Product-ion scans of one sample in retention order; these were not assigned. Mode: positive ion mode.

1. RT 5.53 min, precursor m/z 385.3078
m/e;Int. %
67.0582;11
95.0838;6
105.0526;6
119.0873;7
137.1333;8
138.1428;8
161.1297;9
167.1528;10
175.0646;6
311.1709;7
324.3265;100
325.3326;34
345.2076;10
371.2659;9

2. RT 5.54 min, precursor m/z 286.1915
m/e;Int. %
146.0620;33
147.0660;9
175.0625;49
181.8247;9
184.0749;10
186.0575;100
187.0617;9
188.0708;30
190.0855;9
197.0781;13
201.1253;9
202.0865;14
226.1474;12
284.3336;12

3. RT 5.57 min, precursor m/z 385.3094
m/e;Int. %
84.0446;9
91.0566;7
97.1020;9
119.0874;7
137.1335;17
151.1563;7
153.1217;16
267.2691;8
268.2809;9
324.2327;9
324.3250;100
325.3292;40
341.2209;7
383.3498;6

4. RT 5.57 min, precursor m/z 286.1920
m/e;Int. %
104.0534;10
118.0671;12
132.0829;9
148.0690;9
159.0742;8
175.0613;100
184.0837;9
186.0597;77
187.0619;23
188.0769;17
202.0757;8
203.1282;11
277.1328;8
284.3352;17

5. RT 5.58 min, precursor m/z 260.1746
m/e;Int. %
146.0623;84
147.0663;21
149.0557;18
159.0701;16
168.0854;25
175.0618;100
176.0645;72
186.0857;19
188.0658;21
200.1100;15
258.1430;10

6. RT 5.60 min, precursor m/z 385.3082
m/e;Int. %
81.0682;7
85.0998;7
95.0870;13
97.0644;22
120.0563;7
135.1158;8
151.1095;7
153.1326;12
171.1321;9
255.1149;8
324.3284;100
325.3342;22
326.3285;7
382.3414;10

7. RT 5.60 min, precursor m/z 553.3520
m/e;Int. %
137.1337;6
154.1252;5
169.0528;19
187.0572;6
211.1322;84
299.1249;8
305.1408;11
357.1944;59
358.1911;15
359.1956;7
407.2783;100
408.2820;23
409.2996;16
550.6612;6

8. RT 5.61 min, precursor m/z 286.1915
m/e;Int. %
130.0691;9
134.0610;10
158.0591;17
159.0589;8
175.0624;50
186.0576;100
187.0622;22
188.0711;42
189.0901;11
197.0875;7
200.0661;18
201.0754;19
202.0902;8
226.1096;9

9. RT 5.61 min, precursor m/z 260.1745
m/e;Int. %
115.0533;57
146.0640;38
147.0704;33
175.0619;100
176.0730;41
186.0610;41
188.0748;62
194.0036;36
199.1060;36
200.0605;71
258.1475;38

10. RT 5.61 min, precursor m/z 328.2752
m/e;Int. %
97.9645;11
159.0721;39
168.0856;11
172.0747;30
184.0819;19
184.2051;11
185.0831;21
186.1009;11
203.1012;16
211.0623;11
270.1742;12
317.0799;12
326.2489;100
326.3788;18

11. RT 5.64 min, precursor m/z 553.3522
m/e;Int. %
181.1551;11
196.0773;10
211.1353;100
212.1468;11
239.1643;24
263.0551;11
271.1280;11
301.1784;10
357.1910;78
358.1987;27
407.2788;67
408.2865;29
409.2929;56
424.7190;13

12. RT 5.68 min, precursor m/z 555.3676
m/e;Int. %
179.0677;11
211.1320;49
237.1370;12
239.1687;27
250.1299;11
270.1783;12
357.1927;100
383.2020;28
385.2251;28
407.2778;31
409.2957;93
410.2966;17
438.2095;11
553.3262;52

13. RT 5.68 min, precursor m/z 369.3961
m/e;Int. %
80.0269;5
86.0961;13
135.1254;4
142.1570;6
298.1658;5
311.3283;4
324.3275;100
325.3272;41
327.8839;4

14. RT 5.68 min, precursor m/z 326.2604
m/e;Int. %
138.0305;19
146.0206;25
159.0694;100
170.0909;16
172.0802;37
179.0336;17
184.0844;44
185.0853;42
186.0953;34
188.0755;23
198.0905;16
227.0973;20
297.1212;17
307.1922;18

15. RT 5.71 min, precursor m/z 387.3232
m/e;Int. %
85.1056;3
93.0748;5
97.0580;6
111.1153;5
135.1226;4
153.1270;5
163.1465;11
181.1584;5
186.0173;3
324.3285;100
325.3333;23
326.3363;7
349.2505;3
384.3710;3

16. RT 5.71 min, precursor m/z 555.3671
m/e;Int. %
143.0935;15
169.0528;29
187.0590;16
211.1342;63
226.2628;13
239.1677;42
312.2067;13
340.1387;17
357.1889;84
358.1935;23
385.2145;43
409.2933;100
410.3072;21
553.3328;28

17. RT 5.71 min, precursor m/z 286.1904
m/e;Int. %
104.0491;12
130.0617;17
146.0609;33
147.0814;14
174.0577;15
175.0662;100
176.0677;26
186.0560;79
187.0620;12
188.0694;66
200.0693;12
202.0909;16
214.0824;15
273.1365;18

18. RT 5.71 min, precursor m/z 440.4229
m/e;Int. %
85.0644;8
146.0594;7
215.0721;8
283.2648;43
284.2685;27
300.2949;6
324.0867;10
340.3234;100
341.3242;10
366.0530;7
366.3335;6
367.2979;5
438.3219;8
440.4180;17

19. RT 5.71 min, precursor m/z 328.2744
m/e;Int. %
95.0839;14
98.9763;29
159.0717;34
172.0775;33
173.0802;19
184.0813;16
185.0856;21
186.0979;16
187.0882;18
188.1445;17
273.1470;21
299.8195;16
326.2514;100
326.3818;16

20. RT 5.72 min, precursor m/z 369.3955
m/e;Int. %
100.1146;6
153.0745;4
172.0838;10
241.1994;6
242.9845;4
281.1583;5
309.2853;5
324.3260;100
325.3280;31
326.3167;6
329.2362;5
331.8784;4
369.3936;12

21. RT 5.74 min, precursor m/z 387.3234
m/e;Int. %
79.0607;5
85.0997;5
95.0811;5
97.0643;7
135.1182;16
137.1335;5
153.1253;5
163.1467;8
181.1638;5
324.3278;100
325.3318;22
326.3307;9
368.3247;5
384.1990;5

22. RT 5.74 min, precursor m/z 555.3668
m/e;Int. %
167.0541;7
169.0481;11
171.0152;11
211.1310;54
212.1451;7
239.1630;19
274.1909;8
334.1582;8
357.1901;65
358.1987;12
385.2218;28
409.2946;100
410.2925;24
553.3333;8

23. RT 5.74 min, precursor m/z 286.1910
m/e;Int. %
146.0628;13
147.0687;30
172.0787;9
174.0622;5
175.0648;52
176.0614;6
185.9652;9
186.0561;100
187.0622;8
188.0770;34
189.0812;12
196.0775;8
200.0964;10
203.0919;8

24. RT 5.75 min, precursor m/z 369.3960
m/e;Int. %
142.1572;3
201.1436;4
285.1590;3
324.3297;100
325.3272;13
326.3279;9
355.3159;4
367.3223;3

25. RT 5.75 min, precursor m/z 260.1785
m/e;Int. %
146.0594;37
147.0672;47
175.0596;100
178.0715;29
188.0695;93
189.0932;40
244.1783;66
258.1425;54

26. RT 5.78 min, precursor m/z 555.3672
m/e;Int. %
169.0553;12
187.0555;29
211.1315;83
237.1283;12
239.1641;43
240.1676;12
245.1128;14
286.1823;15
354.3432;15
357.1876;78
358.1997;12
385.2226;48
409.2913;100
410.3011;30

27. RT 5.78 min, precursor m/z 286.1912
m/e;Int. %
139.1110;15
146.0603;16
147.0953;12
159.0701;24
174.0616;18
175.0614;47
176.0782;12
186.0550;100
187.0567;22
188.0701;35
189.0723;13
190.0816;11
216.1108;10
284.3369;20

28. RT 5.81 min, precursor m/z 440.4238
m/e;Int. %
85.1056;7
102.0950;23
166.1738;6
194.0744;8
276.9525;6
283.2631;49
284.2707;17
300.2945;25
340.3205;100
341.3300;21
366.3457;11
397.2387;6
399.1593;6
438.2636;6

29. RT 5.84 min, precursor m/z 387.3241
m/e;Int. %
81.0681;5
82.0697;7
83.0833;11
105.0724;6
107.0811;9
111.0846;10
135.1192;19
153.1297;24
163.1508;21
164.1505;8
181.1586;13
324.3253;100
325.3293;21
385.2933;5

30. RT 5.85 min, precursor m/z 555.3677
m/e;Int. %
129.0532;3
158.9978;4
169.0494;4
187.0602;6
211.1326;34
212.1384;9
239.1648;12
357.1888;55
358.1907;24
359.1872;4
385.2248;13
386.2116;5
409.2945;100
410.2980;24

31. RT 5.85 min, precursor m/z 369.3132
m/e;Int. %
135.1256;6
161.1348;5
191.2433;7
267.2796;4
271.1701;4
288.1914;5
289.1986;6
307.2373;5
310.3061;4
324.3245;100
324.9208;5
325.3365;40
329.3749;4
366.3090;4

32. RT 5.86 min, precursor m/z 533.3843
m/e;Int. %
97.0961;11
111.1118;9
121.1060;11
135.1182;39
153.1284;100
154.1301;11
163.1511;91
164.1531;13
171.1384;60
172.1356;9
181.1600;75
182.1630;15
199.1702;58
200.1760;7

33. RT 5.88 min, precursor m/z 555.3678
m/e;Int. %
158.9979;12
163.1395;12
169.0454;43
187.0533;13
211.1314;28
239.1645;25
263.0347;13
267.1651;15
340.3221;40
357.1903;61
385.2253;18
409.2982;100
410.2827;46
418.4635;13

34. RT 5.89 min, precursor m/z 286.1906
m/e;Int. %
120.0612;20
132.0537;20
146.0614;29
147.0672;33
174.0627;17
175.0656;95
183.0648;15
186.0561;100
188.0697;53
189.0812;18
200.0784;17
214.1235;16
216.1015;17
275.1945;12

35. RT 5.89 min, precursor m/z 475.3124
m/e;Int. %
73.0368;7
147.1206;5
161.1348;5
213.0391;5
251.0478;89
252.0458;6
286.2148;6
307.1095;100
308.1152;13
363.1739;53
364.1799;11
365.1671;6
407.2353;7
419.2396;8

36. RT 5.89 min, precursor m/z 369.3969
m/e;Int. %
109.1022;7
117.9564;5
201.0352;7
203.1010;6
211.8314;5
260.1481;7
324.3261;100
325.3256;45
326.9272;7
327.2269;5
329.2478;5
337.2765;6
349.3221;5

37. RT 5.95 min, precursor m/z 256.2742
m/e;Int. %
69.0774;46
83.0483;36
83.9744;43
88.0828;37
93.0685;49
100.0763;100
102.0884;48
130.1560;42
131.0082;37
175.0598;36
186.0606;75
196.8277;43
200.2043;45
212.2395;46

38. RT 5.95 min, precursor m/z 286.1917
m/e;Int. %
81.0737;13
93.0746;13
132.0462;14
147.0623;25
163.0823;17
174.0541;16
175.0650;63
176.0676;20
186.0582;100
187.0618;26
188.0734;90
199.0606;14
201.0801;16
229.1576;16

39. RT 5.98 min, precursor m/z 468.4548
m/e;Int. %
85.0677;8
102.0949;10
147.1166;9
166.0752;12
265.1165;9
267.2275;11
311.2137;10
311.2924;100
312.3172;9
328.3241;19
329.3286;14
368.3499;97
369.3602;30
457.1301;13

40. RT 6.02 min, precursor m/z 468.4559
m/e;Int. %
73.0258;7
102.1141;8
183.9884;7
185.0967;7
310.3169;5
311.2966;100
312.3078;16
313.1867;9
313.2963;15
319.2050;6
328.3289;16
356.1087;6
368.3514;93
369.3514;20

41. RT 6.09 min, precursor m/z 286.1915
m/e;Int. %
146.0632;24
147.0702;14
173.1556;12
175.0655;61
176.0698;19
186.0590;100
187.0620;21
188.0746;39
192.0640;12
198.0908;22
214.0886;12
230.1237;11
284.1803;12
284.3011;11

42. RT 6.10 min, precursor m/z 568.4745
m/e;Int. %
81.0738;19
84.0797;9
102.0969;14
123.1198;50
175.2251;11
301.1453;8
311.3018;33
328.3195;19
329.3286;9
353.2164;10
368.3525;100
369.3611;17
382.1901;10
419.2722;9

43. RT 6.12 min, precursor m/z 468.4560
m/e;Int. %
84.0797;5
85.0996;6
102.0914;19
123.1160;5
153.1296;4
241.1102;5
310.2836;5
311.2935;48
312.2913;11
328.3197;15
367.3523;5
368.3515;100
369.3536;21
413.3280;6

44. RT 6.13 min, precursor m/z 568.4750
m/e;Int. %
102.0949;10
123.1204;22
124.1229;9
232.2363;8
286.1873;8
296.3200;9
301.1784;8
311.2916;34
312.2966;18
368.3546;100
369.3620;16
370.3457;8
422.4102;8
566.9326;8

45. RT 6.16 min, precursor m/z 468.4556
m/e;Int. %
84.0797;8
85.0671;10
102.0926;9
145.1057;7
238.0125;7
260.1686;7
311.2959;79
312.2940;19
313.2999;8
328.3248;38
368.3544;100
369.3508;23
370.3638;13
382.2898;8

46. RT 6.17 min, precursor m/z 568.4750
m/e;Int. %
84.0797;9
212.1469;9
219.1763;9
250.1101;9
255.2673;8
311.2956;65
312.3192;8
325.2069;9
328.3153;11
329.3170;9
358.2776;8
368.3550;100
369.3549;19
384.0740;9

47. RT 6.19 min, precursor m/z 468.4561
m/e;Int. %
84.0797;9
86.0667;4
102.0936;20
175.1408;5
184.1729;10
311.2935;78
312.3031;8
328.3296;19
354.3436;4
368.3530;100
369.3598;29
370.3619;10
466.4506;5
468.4496;29

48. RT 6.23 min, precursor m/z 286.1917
m/e;Int. %
133.0518;16
146.0614;27
147.0822;14
159.0704;12
174.0545;21
175.0617;56
176.0542;15
186.0591;100
187.0643;23
188.0718;48
202.0851;16
223.1483;14
243.2432;13
255.7262;14

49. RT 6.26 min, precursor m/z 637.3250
m/e;Int. %
147.1176;7
239.0494;10
260.9906;9
337.0234;52
338.0273;8
339.0325;5
393.0880;58
394.0913;13
469.1205;13
525.1802;27
526.1739;17
581.2425;100
582.2505;19
583.2511;8

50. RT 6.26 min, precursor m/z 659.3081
m/e;Int. %
184.1791;100
252.9916;57
286.1935;59
287.0027;62
319.2515;76
323.1697;54
338.0263;95
376.2758;57
391.1708;57
392.1848;65
403.3347;68
519.3212;68
583.2888;57
647.1867;68

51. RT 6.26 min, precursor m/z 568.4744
m/e;Int. %
102.0951;11
123.1180;13
215.1377;8
216.1111;9
241.1501;8
242.1410;11
252.1407;11
285.1377;8
286.0749;9
311.3119;8
354.3318;7
368.3562;100
369.3590;28
388.3585;13

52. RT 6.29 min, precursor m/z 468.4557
m/e;Int. %
96.0935;5
102.0922;8
146.1133;6
181.1467;6
207.1450;5
267.2693;6
304.3061;5
311.2980;100
312.2915;11
313.3001;8
328.3230;16
368.3531;82
369.3575;24
370.3624;8

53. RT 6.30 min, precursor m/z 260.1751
m/e;Int. %
103.0568;18
104.0492;13
147.0625;15
148.0691;23
162.0585;15
172.0754;17
174.0459;12
175.0676;100
176.0614;12
186.0521;15
187.0620;15
188.0696;29

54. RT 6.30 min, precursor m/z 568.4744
m/e;Int. %
84.0797;10
123.1197;15
179.0851;5
211.0621;7
211.1362;6
226.9440;6
284.2233;8
311.3004;41
312.3134;5
328.3343;16
368.3544;100
369.3577;10
370.3637;5
371.2296;7

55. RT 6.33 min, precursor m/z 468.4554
m/e;Int. %
85.0644;12
97.1082;4
101.0607;4
102.0905;7
123.1204;4
176.0613;4
177.1710;5
185.1836;4
311.2927;57
312.3007;14
328.3236;22
368.3519;100
369.3653;18
466.4164;4

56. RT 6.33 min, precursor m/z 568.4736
m/e;Int. %
81.0681;9
84.0797;10
102.0974;10
123.1204;25
176.0613;7
214.0916;7
244.2180;7
307.7066;8
311.2967;56
368.3532;100
369.3612;35
370.3506;10
394.3685;14
439.4250;6

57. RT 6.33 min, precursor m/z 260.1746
m/e;Int. %
120.0841;13
147.0747;25
175.0625;100
176.0697;16
186.0546;42
188.0658;16
258.1555;19

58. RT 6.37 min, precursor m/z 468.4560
m/e;Int. %
81.0680;4
102.0884;10
102.1400;4
215.1280;4
311.2979;46
312.3027;8
313.3036;7
328.3223;30
329.3250;6
368.3558;100
369.3586;24
370.3537;5
428.2730;5
466.2832;5

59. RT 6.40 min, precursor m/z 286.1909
m/e;Int. %
146.0590;11
172.0750;10
175.0638;85
176.0674;13
186.0557;100
187.0536;13
188.0654;14
192.0635;10
198.0942;10
202.0896;10
203.0914;10
246.1737;10
272.2040;26
273.2018;19

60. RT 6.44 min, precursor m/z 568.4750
m/e;Int. %
81.0736;3
102.0936;4
107.0874;4
123.1231;5
272.1990;4
290.0440;4
294.0449;3
311.2970;27
312.2982;7
368.3529;100
369.3563;25
370.3572;5
394.3665;3
431.1526;4

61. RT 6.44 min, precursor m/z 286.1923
m/e;Int. %
94.0671;20
128.1061;20
132.0826;25
146.0615;63
160.0762;20
174.0557;38
175.0632;100
176.0742;19
186.0564;97
187.0596;34
188.0705;52
189.0719;22
200.0778;20
284.2969;38

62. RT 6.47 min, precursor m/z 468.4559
m/e;Int. %
83.0869;7
85.0655;14
95.0839;4
102.0929;14
125.1015;4
201.1616;5
311.2955;64
312.2959;14
328.3269;11
329.3348;7
368.3519;100
369.3595;14
370.3457;8
412.3745;5

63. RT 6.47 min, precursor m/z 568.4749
m/e;Int. %
102.0924;8
123.1195;12
135.1181;7
171.1401;7
191.1816;6
241.1398;7
247.2517;7
284.2994;11
286.1802;9
294.0721;11
311.2987;29
312.3001;12
368.3537;100
369.3599;25

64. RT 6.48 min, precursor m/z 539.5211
m/e;Int. %
95.0901;9
124.1267;12
183.1595;9
195.1680;8
235.1497;9
257.2521;18
264.2764;7
265.2569;12
282.2922;6
284.2876;16
496.2968;100
497.3018;36
498.3115;8
537.4289;7

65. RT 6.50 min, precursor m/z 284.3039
m/e;Int. %
90.0861;15
105.0724;16
154.0667;14
174.0628;31
175.0686;24
186.0571;85
188.0718;34
200.0694;15
201.0804;16
205.0861;16
214.0862;15
226.0979;100
227.0954;35
282.1630;52

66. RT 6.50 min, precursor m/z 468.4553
m/e;Int. %
85.0645;5
102.0918;10
128.1065;5
135.1183;5
241.1500;5
311.2975;79
312.3036;10
315.1053;5
328.3225;14
329.3257;5
368.3537;100
369.3609;20
383.3501;5
412.3708;6

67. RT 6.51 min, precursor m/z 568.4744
m/e;Int. %
102.0927;9
123.1205;13
124.1197;5
247.2423;9
283.2786;6
284.2950;16
285.2859;7
294.0687;7
311.2954;32
312.2962;16
368.3542;100
369.3575;19
370.3529;7
394.3656;6

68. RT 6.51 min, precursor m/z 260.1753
m/e;Int. %
119.0736;30
128.0560;18
146.0622;60
147.0651;58
158.0590;37
159.0703;21
174.0712;34
175.0596;100
176.0699;21
183.0821;31
186.0639;31
188.0756;34
200.1055;51

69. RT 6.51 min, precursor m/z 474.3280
m/e;Int. %
116.0536;6
147.1244;4
183.0648;5
234.1833;7
250.0660;71
251.0654;5
306.1285;48
307.1306;11
362.1893;100
363.1949;19
370.3583;5
371.3771;7
378.2381;5
418.2513;16

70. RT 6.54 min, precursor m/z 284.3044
m/e;Int. %
102.0936;26
107.0569;19
116.1085;16
120.0537;31
175.0669;45
186.0587;100
186.1881;15
187.0595;43
188.0739;26
214.2153;21
226.0987;97
227.1036;16
266.1397;21
282.1615;46

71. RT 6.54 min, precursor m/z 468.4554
m/e;Int. %
81.0739;3
102.0934;6
123.1205;4
166.1656;4
299.0807;4
311.2986;60
312.3056;17
314.1044;10
328.3206;18
329.3127;8
330.3128;4
368.3528;100
369.3557;20
412.3848;7

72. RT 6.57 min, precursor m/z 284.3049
m/e;Int. %
103.0952;17
116.1080;18
146.0742;20
162.0498;15
172.0580;25
174.0620;19
175.0563;46
181.0859;16
186.0581;100
188.0739;17
203.0911;25
226.1031;18
256.0920;15
282.1600;23

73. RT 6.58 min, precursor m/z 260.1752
m/e;Int. %
147.0697;26
161.0776;9
162.0498;10
163.0656;14
172.0748;11
175.0650;100
176.0692;9
186.0340;12
188.0739;16
189.0805;9
191.1105;13
258.1504;18

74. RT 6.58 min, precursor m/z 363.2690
m/e;Int. %
102.0881;13
123.1271;17
145.0515;10
149.0237;100
150.0263;11
248.1274;12
283.2626;10
360.3666;19

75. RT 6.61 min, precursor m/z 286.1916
m/e;Int. %
114.9638;9
146.0571;15
159.0694;10
174.0558;10
175.0656;59
176.0690;15
184.0916;10
185.0874;11
186.0592;100
187.0560;13
188.0650;13
189.0803;9
191.1103;10
284.2963;29

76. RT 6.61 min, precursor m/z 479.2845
m/e;Int. %
149.1328;100
226.9237;73
331.2733;64
354.3297;64
454.2707;82
461.4035;64
476.4061;76

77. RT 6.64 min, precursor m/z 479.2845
m/e;Int. %
69.0720;84
149.0240;68
151.1010;100
188.1439;89
222.1201;50
230.1520;58
236.0393;55
295.1353;68
349.3208;53
382.0642;55
402.2455;63
437.3446;50
439.2419;66
441.7784;84

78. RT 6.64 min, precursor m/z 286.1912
m/e;Int. %
91.0563;37
146.0567;67
159.0696;28
174.0705;46
175.0678;50
176.0777;30
186.0554;100
188.0697;73
189.0893;47
200.0735;28
203.0639;24
214.0816;26
284.2016;30
284.2891;80

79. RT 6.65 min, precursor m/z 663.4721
m/e;Int. %
260.1677;15
286.1814;18
296.3300;12
301.2033;12
328.0795;12
347.1441;15
383.1518;26
385.2413;45
439.2019;65
495.2689;100
496.2681;26
551.3235;92
607.3887;30
608.3835;14

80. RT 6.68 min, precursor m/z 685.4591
m/e;Int. %
210.1453;100
215.2486;82
272.2299;84
373.3307;66
403.2938;63
403.3962;61
405.3316;63
439.2092;61
454.2025;76
463.4867;61
474.4046;79
495.3157;66
553.3834;82
683.3976;84

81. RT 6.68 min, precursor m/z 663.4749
m/e;Int. %
264.1198;13
277.2057;12
327.0815;16
383.1401;32
384.1441;27
439.2014;62
440.2044;16
495.2656;100
496.2648;33
524.4435;16
551.3214;95
552.3321;64
607.3853;24
661.4815;14

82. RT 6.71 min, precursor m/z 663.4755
m/e;Int. %
251.0448;10
260.1679;10
302.1852;9
327.0772;28
383.1418;47
439.2022;62
440.2103;29
441.1952;9
495.2615;100
496.2699;64
513.6265;9
551.3270;81
552.3240;23
607.3735;38

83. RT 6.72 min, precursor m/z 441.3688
m/e;Int. %
123.0777;65
143.0854;71
309.0154;65
380.3973;74
385.2981;94
399.2530;79
401.2970;100
410.9727;59
411.3734;71
423.1039;56
439.2986;100

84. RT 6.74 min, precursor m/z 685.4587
m/e;Int. %
89.0605;40
283.2565;42
290.1745;40
311.8458;65
354.3107;100
365.0043;50
388.6966;44
437.3825;53
441.2078;89
449.9622;51
496.2745;60
497.2713;47
609.3705;53
628.5120;57

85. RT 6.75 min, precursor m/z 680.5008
m/e;Int. %
251.0481;11
439.2003;47
455.9854;10
495.2668;100
496.2708;20
497.2627;9
541.4104;9
551.3256;44
552.3342;13
607.3868;21
608.3931;16
619.6270;11
663.4445;13
664.4492;9

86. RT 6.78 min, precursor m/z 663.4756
m/e;Int. %
307.1114;8
327.0727;9
363.1756;6
383.1386;49
439.2036;56
440.2045;14
441.2121;5
495.2648;94
496.2675;24
497.2711;9
551.3267;100
552.3309;33
607.3882;26
608.3920;10

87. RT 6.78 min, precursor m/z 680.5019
m/e;Int. %
123.1200;16
383.1349;19
384.1514;11
439.1992;27
440.2153;11
495.2621;100
496.2589;19
497.2719;11
551.3254;53
552.3163;11
570.1834;10
607.3951;56
608.3979;17
663.4560;17

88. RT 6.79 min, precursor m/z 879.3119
m/e;Int. %
116.0530;11
172.1184;26
213.1379;7
214.1393;4
215.1294;4
217.1045;23
218.1134;4
319.2066;4
321.3604;6
471.1035;100
472.1050;21
473.0986;51
474.1107;6
685.4498;4

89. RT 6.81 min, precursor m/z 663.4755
m/e;Int. %
327.0811;10
383.1408;28
384.1380;6
439.2039;47
440.2043;16
441.2013;3
495.2633;100
496.2664;27
497.2764;8
551.3256;56
552.3290;23
553.3231;4
607.3888;20
608.3911;9

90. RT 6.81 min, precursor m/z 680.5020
m/e;Int. %
279.1305;10
327.0760;10
383.1444;22
384.1536;11
387.2398;10
439.1975;88
495.2632;100
496.2651;45
551.3316;86
552.3265;28
567.4419;10
607.3821;49
608.3918;26
663.4581;18

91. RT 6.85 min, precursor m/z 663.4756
m/e;Int. %
251.0501;5
307.1156;5
327.0810;16
383.1402;27
384.1391;7
439.2024;41
440.2046;12
495.2656;100
496.2676;25
497.2698;7
551.3268;53
552.3285;33
607.3997;26
608.3905;7

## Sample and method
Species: Pseudomonas aeruginosa
Mass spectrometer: microTOF LC
Extract: ethyl acetate/methanol
Genotype: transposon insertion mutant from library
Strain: PA14
Study: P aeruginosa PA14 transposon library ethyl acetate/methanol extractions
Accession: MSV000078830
